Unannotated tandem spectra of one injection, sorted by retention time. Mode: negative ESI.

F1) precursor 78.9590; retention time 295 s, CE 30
(50.3285,28)
(78.9591,100)

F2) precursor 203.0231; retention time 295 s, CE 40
(59.0140,100)
(201.0718,39)
(203.0246,8)

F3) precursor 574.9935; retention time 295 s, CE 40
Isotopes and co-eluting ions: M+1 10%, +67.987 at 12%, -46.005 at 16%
(59.0138,28)
(141.0172,25)
(201.0715,46)
(202.0788,84)
(203.0872,100)
(246.9819,37)
(266.9145,6)
(328.9849,34)
(491.6929,5)
(507.9631,5)

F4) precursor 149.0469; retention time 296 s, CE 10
(61.9883,63)
(63.9926,78)
(70.0972,14)
(74.8914,12)
(97.1172,12)
(123.8812,15)
(149.0474,100)

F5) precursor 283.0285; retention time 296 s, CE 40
(58.0890,6)
(59.0140,36)
(67.0555,5)
(201.0262,22)
(201.0717,43)
(202.0788,100)
(203.0876,97)
(248.1051,5)

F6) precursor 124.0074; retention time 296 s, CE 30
(79.9573,32)
(124.0077,100)

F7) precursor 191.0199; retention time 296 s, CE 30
(92.0844,100)
(115.0639,91)
(122.3241,88)

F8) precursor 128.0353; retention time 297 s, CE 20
(110.9782,2)
(128.0356,100)

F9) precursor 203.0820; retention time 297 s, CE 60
(52.0550,5)
(59.0139,100)
(95.8767,5)
(201.0714,55)

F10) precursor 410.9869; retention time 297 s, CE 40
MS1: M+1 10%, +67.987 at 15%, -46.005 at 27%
(59.0139,30)
(68.0720,4)
(141.0173,23)
(201.0720,49)
(202.0788,96)
(203.0872,100)
(246.9815,30)
(297.9642,4)
(328.9864,7)

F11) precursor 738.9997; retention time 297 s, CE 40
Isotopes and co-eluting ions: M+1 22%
(59.0139,17)
(61.9883,5)
(83.9264,3)
(141.0169,20)
(183.0774,4)
(201.0714,47)
(202.0788,100)
(202.1026,7)
(203.0870,94)
(205.1927,4)
(246.9808,22)
(328.9838,20)
(410.9888,18)
(533.6517,3)

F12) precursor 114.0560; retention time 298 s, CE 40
(56.4658,8)
(60.6915,8)
(74.6305,8)
(78.0585,9)
(93.6061,9)
(108.3353,8)
(114.0562,100)

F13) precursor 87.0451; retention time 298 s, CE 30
(66.0782,51)
(87.0452,100)

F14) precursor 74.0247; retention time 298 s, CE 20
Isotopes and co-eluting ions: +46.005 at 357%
(50.7922,3)
(58.9608,3)
(59.6056,3)
(74.0248,100)

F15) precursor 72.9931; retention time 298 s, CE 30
(57.9308,22)
(72.9932,100)

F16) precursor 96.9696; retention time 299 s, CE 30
(78.9591,100)
(78.9664,33)
(81.0295,37)

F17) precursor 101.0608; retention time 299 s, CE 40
(64.9451,54)
(76.0068,100)

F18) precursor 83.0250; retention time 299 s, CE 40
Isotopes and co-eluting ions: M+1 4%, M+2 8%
(68.0016,6)
(83.0252,100)

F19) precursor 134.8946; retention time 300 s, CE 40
(56.0212,1)
(66.0097,18)
(92.0254,5)
(93.0207,9)
(99.9260,5)
(108.0315,7)
(134.8947,100)

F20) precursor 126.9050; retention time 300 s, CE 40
(59.0139,4)
(66.0859,2)
(126.9051,100)

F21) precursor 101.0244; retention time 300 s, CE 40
(67.4912,87)
(70.6452,92)
(78.4341,84)
(95.9905,100)

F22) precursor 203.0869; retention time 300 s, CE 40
(59.0139,82)
(201.0714,50)
(203.0868,100)

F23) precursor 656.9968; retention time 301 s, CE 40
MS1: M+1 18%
(59.0139,25)
(61.9888,4)
(88.8852,3)
(141.0172,21)
(201.0717,43)
(202.0788,87)
(203.0502,5)
(203.0872,100)
(246.9816,32)
(328.9840,20)
(410.9863,15)
(440.0067,3)

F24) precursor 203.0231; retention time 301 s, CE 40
(59.0140,100)
(145.1105,5)
(196.2264,5)
(201.0717,70)
(203.0245,11)

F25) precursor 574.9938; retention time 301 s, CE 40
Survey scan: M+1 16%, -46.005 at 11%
(59.0139,21)
(80.9095,4)
(141.0172,20)
(201.0718,46)
(202.0788,100)
(203.0872,92)
(246.9809,27)
(324.1693,3)
(328.9849,21)
(385.8090,4)
(410.9855,4)
(455.3814,4)
(484.0966,5)

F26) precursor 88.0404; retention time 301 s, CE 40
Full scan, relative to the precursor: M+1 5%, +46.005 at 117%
(65.7870,3)
(88.0404,100)

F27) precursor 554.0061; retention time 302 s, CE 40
(61.9884,25)
(119.9474,4)
(143.9920,14)
(201.0719,48)
(202.0788,91)
(203.0870,100)

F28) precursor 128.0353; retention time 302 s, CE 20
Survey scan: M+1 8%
(82.0302,2)
(128.0356,100)

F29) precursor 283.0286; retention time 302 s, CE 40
(59.0140,33)
(71.0480,5)
(86.9113,4)
(201.0264,25)
(201.0715,39)
(202.0788,100)
(203.0876,97)
(212.9808,6)

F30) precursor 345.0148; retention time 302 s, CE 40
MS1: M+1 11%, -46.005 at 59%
(59.0140,32)
(60.0664,5)
(94.0523,5)
(141.0169,27)
(192.8667,6)
(200.1068,7)
(201.0713,54)
(202.0788,100)
(203.0873,92)
(259.0476,5)

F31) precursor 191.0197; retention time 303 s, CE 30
(121.2699,100)
(141.1675,100)

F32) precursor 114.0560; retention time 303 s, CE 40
(50.7040,9)
(64.7071,11)
(79.8312,11)
(114.0561,100)

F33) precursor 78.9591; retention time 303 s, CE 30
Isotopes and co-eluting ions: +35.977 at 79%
(57.4108,21)
(73.2151,18)
(73.7323,19)
(78.9590,100)

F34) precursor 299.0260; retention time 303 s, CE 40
(56.9352,4)
(59.0140,8)
(61.9885,42)
(78.9592,56)
(78.9901,4)
(94.9117,5)
(140.0122,60)
(152.9964,12)
(201.0715,40)
(202.0788,90)
(203.0875,100)
(214.0490,76)
(217.0044,11)
(294.0865,5)
(297.2985,4)
(299.0260,5)

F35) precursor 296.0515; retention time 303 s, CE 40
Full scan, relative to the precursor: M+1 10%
(78.9590,63)
(79.0869,4)
(104.8532,5)
(140.0119,51)
(152.9963,11)
(201.0716,42)
(202.0788,74)
(203.0867,74)
(214.0487,100)

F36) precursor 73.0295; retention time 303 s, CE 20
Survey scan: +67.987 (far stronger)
(51.8049,91)
(52.9376,87)
(56.9938,92)
(57.3535,90)
(64.3752,100)

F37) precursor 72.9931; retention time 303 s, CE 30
(72.9932,28)
(73.0296,100)

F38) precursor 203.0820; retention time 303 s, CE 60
(59.0139,100)
(61.9886,5)
(63.9287,5)
(84.0563,6)
(94.0765,5)
(180.9686,5)
(201.0715,48)

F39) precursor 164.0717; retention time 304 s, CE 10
(72.3239,68)
(91.2867,54)
(100.5625,45)
(105.0843,55)
(115.0774,49)
(164.0722,100)

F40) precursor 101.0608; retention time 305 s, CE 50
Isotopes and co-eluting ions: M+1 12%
(52.5533,43)
(58.6324,41)
(61.9884,100)
(80.3249,43)

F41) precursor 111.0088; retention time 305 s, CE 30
(66.0276,63)
(111.0104,100)

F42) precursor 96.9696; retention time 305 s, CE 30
(78.9590,100)
(96.9699,86)

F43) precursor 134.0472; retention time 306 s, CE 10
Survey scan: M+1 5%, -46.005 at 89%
(134.0118,2)
(134.0474,100)

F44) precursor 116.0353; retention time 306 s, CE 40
(52.9631,17)
(99.9261,100)

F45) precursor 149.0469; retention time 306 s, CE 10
(61.9886,61)
(63.9928,58)
(149.0469,100)

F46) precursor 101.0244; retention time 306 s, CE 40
(51.4044,97)
(82.4340,100)

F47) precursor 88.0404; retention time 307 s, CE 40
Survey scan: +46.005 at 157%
(50.2941,3)
(51.4566,2)
(88.0405,100)

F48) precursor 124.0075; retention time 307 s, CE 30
(94.9957,24)
(124.0073,100)

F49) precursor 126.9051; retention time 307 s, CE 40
(55.0541,2)
(59.0139,4)
(126.9052,100)

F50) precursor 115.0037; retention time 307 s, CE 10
(71.0139,100)

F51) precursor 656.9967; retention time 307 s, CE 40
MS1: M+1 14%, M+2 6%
(59.0140,25)
(81.0615,4)
(141.0175,34)
(201.0712,53)
(202.0788,100)
(203.0874,100)
(246.9819,48)
(328.9846,34)
(410.9879,15)
(609.9471,5)

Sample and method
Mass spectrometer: Thermo Orbitrap Exploris 120
Method: QC scan range m/z 70-1050
Run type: pooled QC
Run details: material: Colon; chromatography: HILIC; Atlantis Premier BEH Z-HILIC Column (2.1 × 100 mm, 1.7 μm)
Data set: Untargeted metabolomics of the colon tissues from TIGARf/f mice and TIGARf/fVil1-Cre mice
